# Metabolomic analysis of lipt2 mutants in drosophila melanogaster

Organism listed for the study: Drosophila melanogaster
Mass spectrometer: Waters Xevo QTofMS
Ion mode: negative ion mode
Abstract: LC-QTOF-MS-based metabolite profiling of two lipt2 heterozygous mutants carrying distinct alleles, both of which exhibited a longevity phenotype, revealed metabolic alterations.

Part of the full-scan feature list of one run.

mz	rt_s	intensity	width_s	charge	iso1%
134.864	228	8.1e0	6	-	-
132.867	229	8.1e0	6	-	-
242.968	229	9.1e0	5	-	-
105.019	229	4.1e0	6	-	-
131.030	229	2.0e0	6	-	-
114.058	231	6.1e0	2	-	-
218.013	231	7.1e0	15	-	-
87.047	231	4.1e0	7	-	-
133.011	233	1.4e1	6	-	-
201.025	234	7.1e0	6	-	-
184.967	234	3.0e0	5	-	-
156.105	234	4.1e0	6	-	-
172.833	237	6.1e0	4	-	-
73.027	237	5.1e0	8	-	-
170.837	238	6.1e0	7	-	-
91.009	238	3.0e0	4	-	-
221.007	239	7.0e0	3	-	-
87.047	239	6.1e0	5	-	-
218.002	240	5.1e0	8	-	-
59.155	240	2.0e0	6	-	-
96.965	241	9.1e0	12	-	-
128.964	241	6.1e0	11	-	-
60.016	243	8.1e0	6	-	-
242.963	246	7.9e0	4	-	-
245.956	246	7.1e0	6	-	-
89.027	246	6.1e0	11	-	-
121.031	248	3.0e0	8	-	-
60.015	249	6.1e0	4	-	-
142.019	250	1.1e1	6	-	-
219.005	250	4.1e0	6	-	-
218.008	252	1.0e1	6	-	-
115.054	255	2.0e0	5	-	-
168.837	256	4.1e0	4	-	-
96.965	257	6.1e0	3	-	-
240.968	258	1.3e1	7	-	-
158.992	258	8.1e0	9	-	-
299.006	258	6.1e0	6	-	-
99.047	258	4.1e0	7	-	-
121.031	258	4.1e0	5	-	-
142.019	259	1.4e1	6	-	-
